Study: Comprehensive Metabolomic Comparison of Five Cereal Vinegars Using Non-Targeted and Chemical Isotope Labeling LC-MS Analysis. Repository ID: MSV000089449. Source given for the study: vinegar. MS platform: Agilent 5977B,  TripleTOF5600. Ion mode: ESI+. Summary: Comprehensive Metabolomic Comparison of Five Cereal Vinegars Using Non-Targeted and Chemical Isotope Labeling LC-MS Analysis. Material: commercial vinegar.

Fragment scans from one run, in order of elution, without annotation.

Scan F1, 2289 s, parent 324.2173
201.043 612
279.091 999

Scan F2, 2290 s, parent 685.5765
207.034 335
267.013 245
325.987 271
342.013 999
355.080 424
356.082 283
401.985 226
429.069 482
430.072 844
538.466 261

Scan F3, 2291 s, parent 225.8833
57.937 731
80.949 534
98.963 999
99.967 419
154.065 650
162.103 711
166.066 540
183.071 472
211.102 457
211.117 913

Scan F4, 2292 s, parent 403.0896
68.999 44
138.994 311
139.003 311
185.077 718
276.033 395
296.072 999
385.061 829
385.076 311
403.089 901

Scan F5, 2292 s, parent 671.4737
119.085 206
119.095 27
120.089 83
524.477 58
654.436 999

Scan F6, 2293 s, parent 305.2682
58.067 300
91.055 999
92.061 535
212.242 319
213.246 938

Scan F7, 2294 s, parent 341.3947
152.060 400
153.065 474
165.071 999
166.088 139
227.084 420
228.093 361
229.040 308
247.050 170
251.046 285
265.068 325

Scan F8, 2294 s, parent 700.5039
119.085 692
120.093 143
227.122 196
427.281 269
495.390 72
520.365 297
537.476 980
655.427 874
655.453 999
700.499 818

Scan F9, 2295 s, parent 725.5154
577.396 999

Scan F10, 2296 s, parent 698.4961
111.043 17
119.085 347
135.085 23
385.289 65
519.354 94
519.392 16
533.346 50
653.436 934
681.504 19
698.501 999

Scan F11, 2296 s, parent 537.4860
147.064 443
248.975 415
266.028 310
281.046 999
282.039 539
282.059 758
327.968 264
416.040 387
504.093 656
504.126 787

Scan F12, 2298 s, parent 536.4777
147.066 137
248.997 139
265.019 235
281.052 999
326.954 108
326.970 160
341.016 221
415.033 204
503.102 240
519.133 136

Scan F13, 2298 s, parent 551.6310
71.087 55
551.633 999

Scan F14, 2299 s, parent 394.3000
85.065 34
132.081 32
134.098 311
250.146 29
251.151 66
251.164 177
252.167 251
322.256 448
323.255 999

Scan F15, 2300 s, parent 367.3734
55.056 166
69.071 279
82.950 791
83.048 307
85.104 207
97.100 110
157.103 141
350.354 629
367.373 999

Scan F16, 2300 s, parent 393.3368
151.029 13
221.122 11
222.120 20
235.136 15
236.143 75
250.158 165
251.167 147
322.253 999
378.309 17
393.339 63

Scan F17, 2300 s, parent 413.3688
57.077 371
101.056 766
109.064 342
111.043 518
198.072 922
225.877 246
413.372 999

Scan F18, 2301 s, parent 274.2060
70.068 113
71.086 43
88.076 61
106.088 76
128.057 45
171.034 100
173.049 148
183.034 126
201.045 999
256.256 280

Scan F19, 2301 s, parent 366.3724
55.061 115
57.077 170
69.074 94
83.051 103
83.088 154
121.110 124
191.182 117
282.266 190
349.352 369
366.377 999

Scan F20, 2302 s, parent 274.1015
70.067 136
77.040 82
88.077 129
106.089 103
171.040 53
173.051 74
183.031 76
201.046 999
230.245 109
256.263 444

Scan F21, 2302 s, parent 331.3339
67.056 37
88.076 42
98.982 999
125.093 202

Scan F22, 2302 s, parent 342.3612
91.055 377
152.059 488
153.065 652
155.075 164
165.069 677
166.070 509
230.040 999

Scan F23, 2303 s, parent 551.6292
85.102 14
298.346 13
299.353 41
551.624 999

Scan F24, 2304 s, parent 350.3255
59.033 345
80.951 325
87.064 740
89.056 83
115.095 817
117.074 95
171.117 461
174.013 836
201.045 999
279.094 294

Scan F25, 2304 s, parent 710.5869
199.163 353
297.279 431
665.436 999
692.678 658

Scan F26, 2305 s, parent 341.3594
77.037 46
91.053 33
151.052 29
152.063 73
165.072 92
166.074 45
228.090 53
229.042 128
265.060 88
341.361 999

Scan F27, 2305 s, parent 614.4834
256.832 423
269.014 217
269.990 579
283.041 222
357.074 999
358.075 375
359.072 334
402.999 265
481.438 193
581.142 319

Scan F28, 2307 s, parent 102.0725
58.068 999
59.062 17
60.049 28
72.083 133
74.099 277

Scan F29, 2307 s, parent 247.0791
59.063 29
65.043 35
66.036 111
77.045 33
83.064 124
107.062 55
124.087 999
148.085 180
189.118 51
229.125 42

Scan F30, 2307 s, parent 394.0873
134.094 545
134.103 384
184.978 788
218.073 394
322.245 192
322.267 192
323.247 192
323.264 999

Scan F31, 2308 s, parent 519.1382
248.995 105
281.057 999

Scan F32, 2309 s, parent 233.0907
77.039 147
79.056 594
121.056 184
142.064 796
143.087 999
161.111 424
215.119 380
233.090 765

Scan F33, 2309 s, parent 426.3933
82.947 999
110.060 575
111.050 289
129.062 623

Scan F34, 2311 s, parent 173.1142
61.002 199
69.048 212
70.050 391
76.020 999
84.981 235
88.011 478
103.037 258
129.024 386
157.080 319
158.059 213

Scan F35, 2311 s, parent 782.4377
198.857 137
198.866 205
256.821 310
316.777 86
430.699 603
548.627 340
664.521 999
666.488 125
666.537 250

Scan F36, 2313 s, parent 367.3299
65.040 517
82.947 292
107.965 999

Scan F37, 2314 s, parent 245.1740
70.067 412
87.050 459
103.061 999

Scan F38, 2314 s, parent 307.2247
71.085 115
77.042 180
80.950 922
82.990 346
132.990 79
149.026 999

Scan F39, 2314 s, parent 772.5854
73.050 156
207.031 292
221.087 999
281.053 319
295.098 680
370.737 106
443.147 239
453.369 117
549.460 129
772.595 523

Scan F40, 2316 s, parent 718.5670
82.949 290
109.102 999

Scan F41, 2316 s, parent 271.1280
243.083 999
271.129 352

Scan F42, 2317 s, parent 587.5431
198.864 35
587.536 999

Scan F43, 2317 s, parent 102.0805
58.067 999
59.061 16
72.082 99
74.096 141

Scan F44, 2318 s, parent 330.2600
98.978 337
98.987 562
165.119 726
165.125 291
207.121 732
312.329 999

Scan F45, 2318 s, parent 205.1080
65.036 211
87.038 65
87.045 145
93.032 134
121.027 287
149.023 999

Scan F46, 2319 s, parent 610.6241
221.087 379
281.054 364
282.281 214
309.331 211
310.311 211
327.325 353
355.067 999
356.062 368
400.967 270
565.573 428

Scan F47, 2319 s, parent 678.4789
115.088 305
255.221 454
309.268 999
309.291 500

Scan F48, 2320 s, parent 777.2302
267.006 468
281.047 364
341.016 340
342.022 737
355.069 773
356.071 974
371.100 999
372.097 739
429.085 680
446.122 539

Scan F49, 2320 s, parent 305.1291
58.068 145
59.071 293
91.054 999
213.243 139

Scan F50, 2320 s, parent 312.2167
80.951 999
156.080 231

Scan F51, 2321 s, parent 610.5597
221.083 223
265.023 92
266.999 306
281.048 202
282.277 70
309.318 66
355.068 999
400.976 109
565.544 199
565.587 65

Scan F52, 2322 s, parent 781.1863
281.043 14
283.051 85
284.035 14
357.067 16
781.191 999

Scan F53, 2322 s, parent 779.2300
73.045 164
224.073 389
282.040 187
284.046 161
341.019 354
342.010 275
356.062 556
358.066 181
372.108 370
373.097 999

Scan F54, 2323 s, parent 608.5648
196.867 177
209.122 176
258.823 256
282.280 353
283.264 999
309.283 148
352.340 211
490.652 197
580.567 169
590.556 182

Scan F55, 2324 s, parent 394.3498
85.071 55
322.252 425
323.252 106
394.353 999

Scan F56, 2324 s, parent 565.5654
281.292 326
282.278 953
299.307 225
309.316 176
309.337 127
310.279 51
310.310 999
327.323 157
327.343 144
565.559 753

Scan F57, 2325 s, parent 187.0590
59.932 716
60.942 356
86.946 49
100.956 999
101.967 213
116.951 285
117.966 305
145.077 42
145.960 42

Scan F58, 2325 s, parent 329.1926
80.950 88
98.985 999
329.188 177

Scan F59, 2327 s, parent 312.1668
57.072 195
60.084 999
73.032 441
213.082 376

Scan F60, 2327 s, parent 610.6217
221.083 305
266.993 421
281.297 265
282.276 781
310.307 751
355.070 999
400.992 251
415.029 217
565.554 752
565.583 481
